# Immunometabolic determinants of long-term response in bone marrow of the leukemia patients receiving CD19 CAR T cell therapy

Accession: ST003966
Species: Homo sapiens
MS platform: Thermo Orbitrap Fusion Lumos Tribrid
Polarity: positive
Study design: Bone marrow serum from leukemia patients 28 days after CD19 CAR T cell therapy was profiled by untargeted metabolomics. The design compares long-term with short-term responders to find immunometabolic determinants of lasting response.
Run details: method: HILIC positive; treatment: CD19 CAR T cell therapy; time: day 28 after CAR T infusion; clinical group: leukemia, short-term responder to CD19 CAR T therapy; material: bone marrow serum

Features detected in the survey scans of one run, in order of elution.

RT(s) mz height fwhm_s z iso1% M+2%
400 182.0579 7.7e5 3 - - -
400 253.0560 6.8e5 4 1 14 -
400 313.0615 3.5e5 4 - - -
400 128.0706 2.0e5 10 - - -
400 319.1165 1.7e5 3 - - -
401 203.0526 1.7e6 2 - - -
401 178.0863 9.7e5 3 - - -
401 118.1224 8.4e5 3 - - -
401 81.0447 4.6e5 44 - - -
401 102.0549 3.5e5 7 - - -
401 220.1809 2.3e5 10 - - -
401 203.1504 2.1e5 5 - - -
401 126.0662 1.7e5 3 - - -
401 188.1393 1.6e5 5 - - -
401 219.1363 1.6e5 3 - - -
402 302.1963 1.1e6 3 1 11 -
402 176.0658 4.1e5 5 - - -
402 158.0672 2.5e5 4 - - -
402 180.0492 2.0e5 3 - - -
402 85.0284 5.1e5 3 - - -
402 283.1629 4.7e5 3 - - -
402 240.1207 2.7e5 3 - - -
402 189.1450 1.7e5 5 - - -
402 159.0651 1.6e5 2 - - -
403 177.1346 3.2e5 7 - - -
403 126.1024 1.3e6 2 - - -
403 184.0903 1.1e6 4 - - -
403 263.1391 3.5e5 3 - - -
404 109.0760 4.1e5 4 - - -
404 80.9478 2.4e5 13 - - -
404 490.2795 1.9e5 5 - - -
404 158.0404 1.7e5 5 - - -
404 104.9923 1.9e5 14 - - -
405 156.0421 1.8e6 5 - - -
405 131.1177 6.0e5 2 - - -
405 216.0543 3.3e5 5 - - -
405 234.0272 2.7e5 3 - - -
405 119.4770 1.9e5 5 - - -
405 116.7195 1.7e5 6 - - -
405 357.2612 1.6e5 7 - - -
406 119.0830 1.5e6 5 - - -
406 287.0457 6.3e5 7 1 12 -
406 141.1135 1.8e5 4 - - -
406 337.1872 1.6e5 7 - - -
406 151.0965 6.4e5 36 - - -
406 217.1047 4.0e5 13 - - -
406 265.1118 2.1e5 4 - - -
407 286.1075 1.8e6 3 1 20 -
407 114.0914 3.7e5 5 - - -
407 260.1493 2.8e5 4 - - -
407 381.1056 3.6e5 3 - - -
407 240.1020 2.5e5 5 - - -
408 148.0967 6.2e5 2 1 13 -
408 162.9070 3.0e5 12 - - -
408 165.0509 1.7e5 12 - - -
408 118.1223 5.6e5 3 - - -
408 245.0370 3.9e5 10 - - -
408 344.2068 3.4e5 4 - - -
408 174.1237 1.6e5 5 - - -
409 223.1078 1.7e6 3 1 14 -
409 89.0345 1.2e6 3 - - -
409 377.1664 3.2e5 41 - - -
409 266.1388 2.9e5 6 1 26 -
409 228.1960 2.3e5 9 - - -
410 148.0968 9.9e5 3 1 8 -
410 228.0198 8.4e5 6 - - -
410 176.0658 7.9e5 5 - - -
410 278.1387 5.2e5 40 1 18 -
410 294.1338 3.4e5 6 1 23 -
410 341.0982 3.0e5 4 - - -
410 199.9990 2.7e5 6 - - -
410 186.9933 2.6e5 6 - - -
410 118.0832 2.4e5 3 - - -
410 128.0818 2.0e5 6 - - -
410 98.0712 2.0e5 6 - - -
410 133.0989 1.8e5 5 - - -
410 269.0996 1.7e5 17 - - -
410 285.0945 1.6e5 9 - - -
410 84.0808 8.5e5 4 - - -
410 301.0614 8.0e5 4 1 20 -
410 248.0428 6.5e5 5 - - -
410 359.1245 4.4e5 6 1 25 -
410 218.0925 4.3e5 6 - - -
410 80.0495 3.4e5 5 - - -
410 231.0840 3.3e5 5 - - -
410 204.0197 2.9e5 6 - - -
410 430.1616 2.8e5 5 1 27 -
410 230.0701 2.8e5 4 - - -
410 319.1163 2.7e5 4 - - -
410 203.0815 2.7e5 6 - - -
410 337.1427 2.6e5 5 - - -
410 250.0382 2.6e5 5 - - -
410 79.0416 2.3e5 5 - - -
410 226.1803 2.1e5 7 - - -
410 432.2380 2.0e5 3 - - -
410 408.1797 1.9e5 5 - - -
410 118.0653 1.8e5 5 - - -
410 288.2535 1.5e5 6 - - -
410 152.0473 1.5e5 6 - - -
411 203.0526 1.7e6 4 1 7 -
411 83.0603 7.5e5 9 - - -
411 154.9773 5.9e5 11 - - -
411 145.0760 3.8e5 6 - - -
411 180.9784 1.7e5 10 - - -
411 200.0046 1.7e5 10 - - -
411 219.0266 1.6e5 5 - - -
411 89.0345 1.3e6 3 - - -
411 122.0811 7.4e5 5 - - -
411 296.0702 4.3e5 6 - - -
411 158.0125 2.9e5 9 - - -
411 112.0618 2.5e5 5 - - -
411 111.0165 2.3e5 6 - - -
411 114.0662 2.0e5 8 - - -
411 318.0520 1.6e5 5 - - -
411 238.1438 1.6e5 8 - - -
412 181.0285 1.1e6 11 - - -
412 125.1073 8.2e5 6 1 9 -
412 88.0757 6.4e5 7 - - -
412 98.0964 4.9e5 4 - - -
412 118.1226 4.9e5 5 - - -
412 200.0230 3.9e5 10 - - -
412 196.0039 3.6e5 8 - - -
412 211.0124 2.8e5 6 - - -
412 156.1132 2.2e5 5 - - -
412 197.1284 2.1e5 7 - - -
412 158.9725 2.0e5 7 - - -
412 220.1334 1.8e5 7 - - -
412 173.0785 1.8e5 8 - - -
412 160.0968 1.8e5 4 - - -
412 472.1019 1.7e5 5 - - -
413 200.9966 1.1e6 10 - - -
413 83.0604 8.7e5 2 - - -
413 157.9746 6.5e5 10 - - -
413 139.9879 5.9e5 9 - - -
413 237.0871 3.2e5 3 - - -
413 72.0808 3.1e5 4 - - -
413 159.9700 2.5e5 10 - - -
413 141.9834 2.5e5 12 - - -
413 100.0869 2.1e5 10 - - -
413 225.2075 2.1e5 8 - - -
413 194.1176 1.8e5 12 - - -
413 175.9853 1.6e5 10 - - -
413 313.2353 1.6e5 15 - - -
413 202.9942 1.6e5 10 - - -
413 261.0111 1.6e5 2 - - -
414 192.0398 2.6e5 2 - - -
414 296.9274 2.0e5 2 - - -
414 182.0579 1.3e6 3 - - -
414 305.9908 6.4e5 2 - - -
414 189.0524 5.7e5 12 - - -
414 403.9677 5.2e5 2 - - -
414 343.2242 4.8e5 10 - - -
414 424.2826 3.6e5 4 - - -
414 243.0014 3.1e5 4 - - -
414 210.0115 3.0e5 3 - - -
414 241.9979 2.9e5 7 - - -
414 501.9448 2.2e5 2 - - -
414 237.8915 2.2e5 7 - - -
414 437.2065 2.2e5 9 - - -
414 276.9848 2.0e5 9 - - -
414 204.8702 2.0e5 10 - - -
414 365.9199 1.7e5 3 - - -
414 196.9524 1.7e5 3 - - -
415 140.9362 8.5e5 2 - - -
415 290.8839 7.6e5 7 - - -
415 416.8957 7.2e5 6 - - -
415 392.9063 7.1e5 7 - - -
415 408.8247 3.1e5 6 - - -
415 164.9351 2.9e5 6 - - -
415 264.9278 2.6e5 6 - - -
415 116.8909 2.1e5 6 - - -
415 357.2399 1.9e5 2 - - -
415 292.8821 1.8e5 5 - - -
415 166.9507 1.3e6 6 - - -
415 318.8787 9.4e5 5 - - -
415 362.9048 5.1e5 6 - - -
415 506.8014 3.7e5 6 - - -
415 602.7810 2.9e5 5 - - -
415 210.8727 2.7e5 6 - - -
415 470.8060 2.7e5 5 - - -
415 192.9665 1.6e5 6 - - -
416 434.8676 1.7e6 5 - - -
416 178.2891 7.7e5 4 - - -
416 610.8510 4.8e5 5 - - -
416 83.2228 4.6e5 5 - - -
416 406.8269 4.1e5 6 - - -
416 334.8685 4.0e5 4 - - -
416 83.2244 3.7e5 5 - - -
416 236.9011 3.3e5 4 - - -
416 122.9244 2.6e5 4 - - -
416 96.9253 2.3e5 6 - - -
416 486.8379 2.2e5 5 - - -
416 612.8487 2.1e5 5 - - -
416 309.8531 1.8e5 5 - - -
416 96.9277 1.6e5 9 - - -
417 504.8036 5.0e5 6 - - -
417 220.9017 4.0e5 5 - - -
417 728.7984 3.9e5 3 - - -
417 386.8657 2.7e5 5 - - -
417 320.8768 2.7e5 4 - - -
417 288.8891 2.3e5 6 - - -
417 364.9032 2.2e5 6 - - -
417 273.1363 1.8e5 7 - - -
417 164.9461 1.8e5 6 - - -
417 77.9263 1.5e5 5 - - -
417 140.9363 1.1e6 3 - - -
417 630.8218 8.5e5 4 - - -
417 79.9897 4.2e5 6 - - -
417 190.9119 4.0e5 6 - - -
417 534.8426 2.3e5 3 - - -
417 168.9488 2.1e5 6 - - -
417 83.7224 1.6e5 4 - - -
418 310.8474 1.4e6 6 - - -
418 114.8929 9.6e5 10 - - -
418 312.8452 3.2e5 6 - - -
418 708.8265 1.7e5 5 - - -
418 206.9821 1.6e5 6 - - -
418 512.8738 9.4e5 6 - - -
418 178.8735 8.8e5 7 - - -
418 372.8293 7.4e5 6 - - -
418 136.9318 4.0e5 5 - - -
418 410.8788 3.7e5 3 - - -
418 514.8724 3.2e5 5 - - -
418 330.7880 2.7e5 6 - - -
418 374.8271 2.6e5 5 - - -
418 192.9065 2.5e5 6 - - -
418 139.9146 2.3e5 14 - - -
418 604.7785 2.0e5 5 - - -
418 335.8686 2.0e5 5 - - -
418 234.8092 1.6e5 5 - - -
419 94.9296 1.0e6 10 - - -
419 407.8820 2.6e5 4 - - -
419 224.0685 2.5e5 3 - - -
419 412.8758 2.1e5 6 - - -
419 261.0736 1.6e5 9 - - -
419 428.7647 1.6e5 6 - - -
419 312.9023 9.6e5 8 - - -
419 294.9295 6.5e5 6 - - -
419 232.8110 5.4e5 11 - - -
419 314.8981 3.8e5 4 - - -
419 316.0946 3.0e5 5 - - -
419 277.1049 2.9e5 12 - - -
419 120.9662 1.8e5 9 - - -
420 176.0109 1.1e6 3 - - -
420 233.0788 8.3e5 12 1 10 -
420 329.2090 6.8e5 11 - - -
420 83.0603 6.3e5 3 - - -
420 373.2349 4.6e5 8 - - -
420 186.1125 3.9e5 4 - - -
420 300.9464 3.0e5 4 - - -
420 309.9051 2.9e5 9 - - -
420 332.0896 2.8e5 5 1 20 -
420 365.9205 1.9e5 3 - - -
421 138.0549 8.5e5 3 - - -
421 323.9471 3.3e5 3 - - -
421 196.9523 2.1e5 9 - - -
421 296.9280 2.1e5 9 - - -
421 125.1073 6.8e5 3 - - -
422 230.1581 3.2e5 10 - - -
422 307.9734 2.1e5 4 - - -
422 209.9962 8.5e5 4 - - -
423 102.0372 1.6e6 5 1 5 4
423 104.0528 5.6e5 4 - - -
423 102.0549 2.1e5 6 - - -
424 195.0530 1.1e6 5 1 7 9
424 279.0931 6.2e5 21 1 21 -
424 148.0427 3.3e5 4 - - -
424 194.0223 1.9e5 5 - - -
424 100.0869 1.5e5 10 - - -
424 194.8548 5.0e5 9 - - -
424 88.0756 4.4e5 9 - - -
424 160.9012 3.8e5 11 - - -
424 100.0756 2.9e5 6 - - -
424 265.1768 1.9e5 17 - - -
425 124.0869 5.9e5 8 - - -
425 247.1663 5.2e5 16 1 15 -
425 532.2506 4.9e5 14 - - -
425 399.2501 3.5e5 19 - - -
425 122.0811 2.9e5 4 - - -
425 286.1287 2.2e5 4 - - -
425 216.8365 1.7e5 10 - - -
425 262.1649 1.0e6 4 1 13 -
425 179.0791 9.3e5 4 1 8 -
425 305.2683 1.8e5 16 - - -
425 128.0817 1.6e5 9 - - -
426 83.0602 9.0e5 16 1 4 -
426 125.1072 8.6e5 5 - - -
426 151.0963 7.6e5 22 - - -
426 196.0037 4.7e5 18 - - -
426 200.0230 4.0e5 18 - - -
426 118.1225 3.7e5 19 - - -
426 97.0759 3.2e5 16 - - -
426 202.9693 2.0e5 14 - - -
426 181.0283 9.6e5 19 - - -
426 252.0194 4.2e5 18 - - -
426 241.1545 3.8e5 8 1 16 -
426 187.1440 3.4e5 9 - - -
426 278.1384 3.4e5 17 - - -
426 175.0010 3.3e5 16 - - -
426 159.9698 2.8e5 17 - - -
426 180.9783 2.0e5 15 - - -
426 335.2789 1.9e5 18 - - -
426 158.1537 1.8e5 15 - - -
426 165.0506 1.6e5 17 - - -
427 140.0017 1.5e6 11 - - -
427 85.0282 1.3e6 2 - - -
427 157.9744 7.4e5 17 - - -
427 139.9877 5.5e5 17 - - -
427 132.1016 4.4e5 10 - - -
427 210.9927 2.9e5 18 - - -
427 141.9832 2.5e5 17 - - -
427 377.1659 1.9e5 19 1 40 -
427 220.1332 1.7e5 8 - - -
427 175.9850 1.7e5 16 - - -
427 146.9801 1.7e5 15 - - -
427 533.2538 1.7e5 15 - - -
427 294.1335 1.6e5 18 - - -
428 202.9942 1.8e5 16 - - -
428 202.2166 1.8e5 19 - - -
428 154.9772 7.3e5 10 - - -
428 116.0815 2.8e5 5 - - -
428 158.0122 2.7e5 19 - - -
428 99.0551 2.3e5 8 - - -
428 322.2949 1.8e5 17 - - -
429 308.2793 2.8e5 19 - - -
429 124.0865 6.4e5 4 - - -
429 183.0050 3.9e5 5 - - -
429 104.1068 3.5e5 16 - - -
429 178.2866 2.7e5 5 - - -
429 537.8780 1.9e5 15 - - -
429 251.1850 1.5e5 16 - - -
430 205.1203 1.6e6 4 - - -
430 144.1015 1.3e6 6 1 7 -
430 74.0962 1.3e6 5 - - -
430 167.0309 8.8e5 5 - - -
430 145.0491 6.2e5 5 - - -
430 407.2375 2.4e5 2 - - -
430 320.0631 2.3e5 5 - - -
430 308.1075 2.1e5 5 - - -
430 178.8806 1.9e5 11 - - -
430 207.2910 1.7e5 5 - - -
430 201.0262 1.7e5 3 - - -
430 160.0963 1.2e6 5 1 11 -
430 96.9216 2.9e5 13 - - -
430 182.0784 2.9e5 4 - - -
430 198.0523 2.0e5 5 - - -
430 238.1436 1.6e5 14 - - -
431 139.1228 2.8e5 16 - - -
431 222.0454 2.8e5 8 - - -
431 144.9272 2.0e5 11 - - -
431 89.0596 2.0e5 34 - - -
431 168.1227 1.8e5 17 - - -
432 299.0267 8.3e5 7 1 8 39
432 130.1588 4.7e5 17 - - -
432 291.2528 3.3e5 19 - - -
432 463.1325 3.2e5 8 - - -
432 352.3052 2.3e5 16 - - -
432 403.1116 1.9e5 8 - - -
432 293.0991 2.6e5 5 - - -
432 91.0500 2.3e5 13 - - -
432 186.9949 2.2e5 6 - - -
432 184.1330 1.5e5 4 - - -
433 106.0860 1.4e6 6 - - -
433 122.0809 8.8e5 4 1 6 -
433 125.1071 8.3e5 5 - - -
433 217.1043 6.6e5 12 1 11 -
433 140.0679 3.2e5 6 - - -
433 228.0195 3.1e5 17 - - -
433 303.0356 2.5e5 9 - - -
433 149.0959 1.9e5 16 - - -
433 200.0045 1.5e5 6 - - -
433 104.9921 6.8e5 11 - - -
433 124.0867 5.9e5 4 - - -
433 173.0782 3.4e5 12 - - -
433 194.1173 3.3e5 15 - - -
433 211.0119 2.8e5 9 - - -
434 195.1225 1.3e6 22 - - -
434 225.2071 7.1e5 15 - - -
434 387.1468 7.0e5 6 - - -
434 236.1837 4.1e5 22 1 11 -
434 313.2347 2.8e5 12 - - -
434 205.0558 2.5e5 5 - - -
434 274.9821 1.8e5 8 - - -
434 215.1387 1.7e5 14 - - -
434 125.0708 1.6e5 11 - - -
434 114.0660 1.6e5 7 - - -
435 95.0602 1.6e6 4 1 5 -
435 188.1279 1.1e6 3 1 8 -
435 122.0810 8.5e5 3 1 6 -
435 296.0294 4.5e5 9 - - -
435 223.0401 2.7e5 9 - - -
435 202.0598 2.5e5 6 - - -
435 174.1235 2.4e5 4 - - -
435 271.9850 1.9e5 9 - - -
435 554.9043 1.6e5 15 - - -
435 199.9989 2.7e5 17 - - -
435 158.9722 1.9e5 16 - - -
436 205.0727 5.5e5 5 - - -
436 205.0780 5.3e5 6 - - -
436 205.0794 4.3e5 3 - - -
